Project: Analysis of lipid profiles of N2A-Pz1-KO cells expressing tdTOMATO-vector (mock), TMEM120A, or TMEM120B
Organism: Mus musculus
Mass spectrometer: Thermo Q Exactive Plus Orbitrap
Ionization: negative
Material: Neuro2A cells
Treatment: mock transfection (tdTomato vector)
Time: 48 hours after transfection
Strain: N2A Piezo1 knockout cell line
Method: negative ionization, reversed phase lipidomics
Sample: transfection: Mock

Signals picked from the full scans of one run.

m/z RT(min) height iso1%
747.5187 12.79 8.0e6 43
762.5321 12.79 5.0e6 42
943.5572 12.79 1.5e6 54
844.5339 12.79 5.6e5 -
861.5531 12.80 2.2e7 51
760.5158 12.80 7.7e6 44
519.3476 12.81 1.6e6 38
782.4975 12.81 9.0e5 -
909.5519 12.82 1.3e6 56
666.5091 12.82 4.7e5 46
227.0540 12.85 4.2e5 -
885.5525 12.86 3.3e7 53
967.5567 12.86 1.8e6 54
750.5299 12.88 4.1e5 40
873.5530 12.91 7.1e5 -
416.3236 12.93 4.8e5 -
811.5342 12.94 1.2e6 -
353.3423 12.94 7.0e5 31
821.5563 12.94 6.5e5 -
311.2955 12.95 3.6e7 22
834.5304 12.95 6.7e6 -
786.5311 12.95 4.7e6 50
373.3129 12.95 1.8e6 -
393.2985 12.95 1.1e6 27
808.5144 12.95 5.3e5 -
417.3200 12.96 1.0e6 23
647.4656 12.96 7.3e5 -
856.5147 12.96 6.0e5 70
849.5528 12.96 4.8e5 -
810.5309 12.97 2.4e6 -
911.5678 12.97 2.2e6 67
203.0326 12.97 7.6e5 -
776.5562 12.98 1.1e6 -
367.3580 13.00 2.0e6 29
847.5743 13.01 6.5e5 -
858.5306 13.01 4.7e5 -
365.3423 13.02 8.1e5 -
836.5486 13.03 5.2e6 60
801.5670 13.03 2.0e6 -
337.3111 13.06 7.3e6 25
843.5881 13.06 1.5e6 50
761.5840 13.07 1.9e7 46
746.5349 13.07 6.8e5 -
823.5989 13.07 4.2e5 -
673.4829 13.08 1.3e6 44
867.5830 13.08 4.3e5 33
871.5735 13.09 1.8e6 -
876.5719 13.09 5.2e5 -
866.5792 13.10 1.1e6 -
969.5723 13.11 6.4e5 54
887.5679 13.12 1.5e7 51
846.5511 13.13 1.5e6 43
875.5685 13.13 9.7e5 -
764.5471 13.14 2.1e7 45
863.5686 13.14 1.5e7 49
812.5466 13.14 2.1e6 -
749.5370 13.14 5.5e5 66
945.5727 13.14 5.1e5 61
824.6035 13.15 1.5e6 45
826.5617 13.15 5.0e5 45
913.5834 13.16 1.4e6 57
796.6551 13.17 2.1e6 48
813.5498 13.17 1.1e6 -
699.4982 13.17 7.8e5 41
758.5816 13.18 6.4e5 48
363.3266 13.19 1.0e6 30
723.4980 13.20 6.6e5 -
775.5519 13.22 5.1e6 43
787.5994 13.22 5.4e5 -
381.3736 13.22 6.5e5 34
788.5469 13.23 2.0e7 47
459.3266 13.23 1.0e6 36
568.4946 13.23 8.2e5 37
736.4930 13.23 6.2e5 47
203.0326 13.23 4.6e5 -
325.3110 13.24 8.3e5 24
838.5642 13.25 2.3e6 51
873.5697 13.27 9.1e5 -
766.5187 13.28 4.8e5 -
790.5620 13.30 3.8e7 45
889.5836 13.30 1.1e7 52
872.5659 13.30 2.0e6 -
852.5793 13.32 6.0e5 62
850.6213 13.34 7.1e5 53
852.2959 13.34 5.8e5 42
761.9572 13.34 4.5e5 85
790.2793 13.34 6.8e6 30
766.2352 13.34 7.4e5 34
594.5100 13.35 1.4e6 41
793.5368 13.35 4.8e5 -
815.5654 13.37 1.5e6 -
778.5630 13.37 8.5e5 57
803.5654 13.37 4.4e5 -
816.5775 13.38 1.9e7 50
842.5851 13.39 4.4e5 -
898.5813 13.40 1.0e6 52
819.5864 13.41 5.5e5 -
916.6026 13.44 5.3e5 -
570.4658 13.44 4.4e5 -
811.6216 13.47 8.2e6 44
750.5682 13.47 4.6e6 43
840.5797 13.47 3.6e6 51
762.5105 13.47 3.5e6 47
814.5621 13.47 2.8e6 -
688.4936 13.47 2.6e6 42
915.5992 13.47 9.7e5 -
849.5896 13.47 7.8e5 50
597.4845 13.47 7.6e5 40
501.4158 13.47 7.3e5 35
802.5613 13.47 9.9e5 -
810.6154 13.47 5.8e5 -
725.5137 13.47 4.8e5 -
774.5679 13.48 1.8e6 49
738.5087 13.49 7.9e6 45
714.5090 13.49 6.8e6 44
804.5779 13.49 2.9e6 -
582.5102 13.49 4.9e5 -
535.3600 13.49 4.4e5 -
866.5950 13.50 3.1e6 55
701.5140 13.50 1.4e6 43
489.3755 13.50 1.0e6 31
875.6050 13.50 5.5e5 58
828.5771 13.50 4.1e5 43
203.0326 13.51 1.1e6 11
465.3311 13.51 9.8e5 30
536.3562 13.51 8.0e5 -
798.5674 13.51 4.8e5 48
788.5263 13.52 4.2e6 47
891.5989 13.52 2.3e6 61
265.1478 13.52 1.5e6 -
805.5812 13.52 1.4e6 -
718.3158 13.53 9.7e5 30
311.1686 13.53 8.4e5 21
722.5141 13.53 6.6e5 51
339.3266 13.54 9.1e6 -
709.5530 13.54 1.0e6 41
860.3585 13.54 5.7e5 -
894.6102 13.54 4.8e5 42
842.5952 13.55 4.9e6 52
789.6149 13.55 2.9e6 47
866.2295 13.55 7.8e5 36
893.2480 13.55 5.7e5 33
764.5262 13.56 1.1e7 51
776.5836 13.56 9.5e6 49
340.3300 13.56 2.3e6 10
830.5928 13.56 1.5e6 49
891.2767 13.56 1.2e6 21
874.5820 13.58 8.3e5 49
858.5875 13.58 4.1e5 -
792.5781 13.59 2.0e7 49
395.3893 13.59 7.5e5 29
917.6148 13.59 7.0e5 60
854.5952 13.59 4.9e5 44
852.6366 13.60 5.1e6 49
365.3423 13.60 5.7e6 28
762.9650 13.60 9.2e5 69
1173.7624 13.60 4.3e5 65
890.2733 13.63 3.6e6 -
599.5000 13.65 1.6e6 41
821.5681 13.66 5.9e5 -
794.5498 13.66 5.8e5 77
900.5971 13.66 2.0e6 52
821.6018 13.66 2.0e6 19
802.5989 13.67 2.7e6 53
598.5321 13.67 1.0e6 17
826.5976 13.67 7.9e5 55
572.4813 13.68 1.2e6 45
879.6553 13.68 8.9e5 30
818.5929 13.69 6.9e7 51
407.3893 13.70 8.7e5 -
880.6102 13.70 7.3e5 -
409.4049 13.71 1.8e6 29
878.6519 13.71 1.7e6 -
596.5256 13.72 1.2e7 40
658.5413 13.72 4.5e5 58
748.5312 13.73 1.9e6 51
674.5144 13.73 1.3e6 40
1175.7780 13.73 1.2e6 77
690.5092 13.73 8.4e5 50
728.5233 13.73 6.3e5 -
818.3101 13.74 1.2e8 34
740.5242 13.74 4.3e6 48
312.2907 13.74 1.3e6 22
203.0325 13.74 6.3e5 -
882.3333 13.74 5.0e5 -
852.6154 13.75 6.3e5 53
297.1528 13.76 5.6e5 -
806.5950 13.76 4.1e5 59
724.5293 13.77 6.6e6 45
880.3266 13.77 5.9e6 42
701.5331 13.77 1.0e6 21
804.2949 13.77 6.8e5 32
423.4205 13.77 6.5e5 -
790.5990 13.77 6.2e5 -
752.5259 13.77 4.6e5 61
716.5245 13.78 2.5e7 44
794.2660 13.78 2.0e7 33
821.2839 13.78 4.3e6 33
311.1685 13.79 1.5e6 20
353.3422 13.79 2.2e6 28
844.6103 13.80 3.4e7 53
700.5298 13.80 2.2e6 -
868.6104 13.80 2.2e6 49
622.5417 13.80 4.9e5 -
750.5470 13.81 3.5e6 47
325.1841 13.81 1.2e6 -
339.1997 13.81 8.6e5 -
774.5466 13.81 6.2e5 71
523.0204 13.81 4.6e5 15
742.5397 13.83 2.3e7 -
926.6123 13.83 9.5e5 54
790.5414 13.85 1.2e7 48
743.5431 13.86 1.1e7 25
265.1478 13.86 1.7e6 -
828.6133 13.86 9.2e5 -
778.5990 13.86 9.6e6 47
894.6259 13.87 7.5e5 -
312.2907 13.87 6.9e5 -
833.6117 13.88 1.0e6 36
769.5498 13.89 6.2e5 26
829.6169 13.89 5.1e5 -
848.5458 13.89 4.3e5 -
766.5415 13.92 2.7e7 48
832.6084 13.92 2.2e6 -
804.6142 13.94 2.9e7 50
792.5575 13.94 6.6e6 52
921.2783 13.94 2.7e6 -
871.6294 13.94 1.4e6 -
858.6258 13.94 8.8e5 -
676.5300 13.94 8.1e5 42
595.5416 13.94 6.8e5 48
918.3040 13.95 3.6e7 -
894.2601 13.95 7.0e6 38
920.3103 13.95 2.5e6 16
866.6308 13.95 4.1e5 54
730.5396 13.96 9.1e5 46
870.6261 13.97 2.6e6 -
487.3789 13.97 8.6e5 -
886.6180 13.98 8.4e5 56
754.5416 13.98 4.4e5 -
919.3072 13.98 1.3e7 -
583.5417 13.98 2.8e6 38
980.3210 13.98 2.0e6 39
880.6675 13.98 1.4e6 56
817.6457 13.98 1.2e6 49
794.5636 13.98 1.0e6 -
807.6235 13.98 7.9e5 -
859.6290 13.98 5.2e5 -
820.6092 13.99 5.7e6 50
726.5454 13.99 2.0e6 43
922.2818 13.99 9.0e5 24
830.6294 14.00 7.6e6 52
702.5454 14.01 8.1e6 44
367.3579 14.04 1.9e7 27
832.6359 14.04 1.1e6 -
704.5519 14.04 8.9e5 -
854.6308 14.05 5.9e5 45
849.6353 14.06 1.2e6 19
393.3736 14.07 2.2e6 32
929.6313 14.07 6.2e5 31
539.5152 14.09 1.0e6 38
776.5622 14.09 9.4e5 -
906.6829 14.09 5.0e5 54
718.5411 14.09 4.9e5 -
846.6263 14.10 3.7e7 52
624.5574 14.10 1.9e6 -
449.4362 14.10 4.8e5 35
203.0325 14.11 5.2e5 -
768.5575 14.11 6.2e6 50
846.3434 14.11 9.2e5 33
843.6634 14.11 6.5e5 59
437.4362 14.11 5.3e5 35
777.5657 14.11 4.7e5 -
752.5624 14.12 3.4e6 46
625.5608 14.12 7.9e5 -
869.6783 14.12 6.9e5 -
994.2543 14.12 5.5e5 35
728.5609 14.13 3.3e6 48
928.6279 14.13 1.1e6 -
744.5555 14.14 1.9e7 48
1018.2983 14.14 3.6e6 37
849.6018 14.14 4.8e5 -
822.5806 14.15 4.3e5 -
795.5761 14.16 1.4e6 -
908.6412 14.17 5.2e5 -
599.4890 14.18 5.9e5 -
778.5778 14.19 8.9e5 -
794.5728 14.20 2.8e6 -
451.4519 14.20 1.1e6 37
826.5597 14.20 4.5e5 55
872.6415 14.21 9.9e6 53
818.6296 14.21 7.1e5 51
650.5728 14.23 7.5e5 43
626.5085 14.23 6.1e5 -
779.5812 14.23 4.7e5 -
625.5051 14.25 1.4e6 -
856.6471 14.25 4.8e5 58
806.6301 14.26 8.9e6 50
860.6419 14.26 7.1e5 52
770.5733 14.27 3.8e6 48
381.3737 14.27 1.6e6 26
899.6604 14.27 4.5e5 -
835.6541 14.30 4.6e5 21
832.6452 14.31 1.6e7 52
624.5769 14.31 4.6e5 25
846.6818 14.32 1.2e6 30
898.6571 14.32 6.9e5 -
754.5786 14.33 1.4e6 49
914.6491 14.33 6.9e5 54
623.5734 14.34 1.0e6 -
651.5205 14.35 1.2e6 47
845.6788 14.37 2.2e6 -
796.5890 14.37 7.9e5 53
780.5935 14.37 4.9e5 49
842.6763 14.37 4.5e5 -
730.5765 14.38 7.4e6 46
646.5645 14.38 8.9e5 40
567.5470 14.38 4.3e5 42
858.6629 14.40 1.4e6 59
871.6942 14.41 4.1e6 55
701.5375 14.41 1.0e6 -
395.3893 14.45 7.0e6 29
874.6572 14.45 6.5e6 53
652.5885 14.45 2.1e6 49
687.5795 14.45 1.3e6 45
572.4321 14.45 4.6e5 36
868.6916 14.45 4.3e5 58
756.5942 14.46 1.6e6 48
677.5379 14.46 7.1e5 -
421.4050 14.47 1.5e6 30
772.5890 14.48 1.3e6 50
655.5629 14.48 4.6e5 -
900.6726 14.49 2.6e6 57
671.5269 14.49 4.2e5 -
627.5208 14.52 2.5e6 43
859.6946 14.52 5.5e5 58
479.4832 14.52 5.4e5 -
678.6058 14.53 1.7e6 48
713.5949 14.53 4.7e5 -
799.6075 14.53 4.1e5 31
727.5739 14.54 5.1e5 51
798.6043 14.56 7.5e5 -
653.5362 14.56 5.7e6 45
491.4832 14.56 6.4e5 33
697.5441 14.56 4.9e5 52
704.6210 14.57 1.9e6 53
629.4921 14.57 4.6e5 -
493.4988 14.58 1.1e6 42
655.5426 14.59 5.9e5 15
834.6615 14.61 2.1e6 53
680.5569 14.61 2.1e6 -
409.4050 14.62 4.8e5 32
679.5535 14.63 4.6e6 -
703.5531 14.63 4.4e6 49
870.7074 14.63 1.1e6 47
860.6787 14.64 3.0e6 53
681.5600 14.64 4.8e5 -
873.7099 14.66 3.9e6 56
758.6095 14.67 2.9e6 49
692.6213 14.67 4.3e5 54
1027.6043 14.68 4.6e5 -
729.5682 14.68 4.2e5 -
595.5782 14.70 6.1e6 41
531.4688 14.71 6.2e5 -
529.4623 14.74 8.0e6 40
680.6215 14.75 3.7e6 44
902.6883 14.75 3.3e6 55
784.6250 14.75 6.0e5 48
715.6104 14.75 1.3e6 50
656.5754 14.75 4.3e5 46
928.7035 14.78 1.7e6 59
683.5959 14.78 1.2e6 31
768.6538 14.78 4.7e5 54
706.6366 14.79 8.2e6 50
709.6110 14.79 1.7e6 44
682.5925 14.79 8.8e5 -
850.6368 14.79 8.0e5 -
800.6197 14.79 7.0e5 54
655.5519 14.80 2.7e6 43
705.5690 14.80 2.5e6 46
449.4363 14.81 1.7e6 32
423.4207 14.81 1.8e6 33
851.6402 14.81 4.3e5 -
527.4467 14.85 2.1e6 36
681.5691 14.88 5.1e6 46
1055.6350 14.88 2.3e6 56
694.6370 14.88 9.6e5 49
997.7876 14.88 4.1e5 70
955.6435 14.88 6.1e5 58
521.5300 14.89 4.4e5 -
1071.6322 14.90 6.7e5 -
1058.6095 14.90 5.1e5 57
888.7094 14.91 1.0e6 56
862.6944 14.91 9.2e5 50
535.5455 14.92 8.8e5 40
786.6406 14.92 8.1e5 52
699.4802 14.93 4.3e5 50
594.5830 14.94 6.4e5 31
609.5946 14.94 5.5e5 43
707.5846 14.94 2.6e6 50
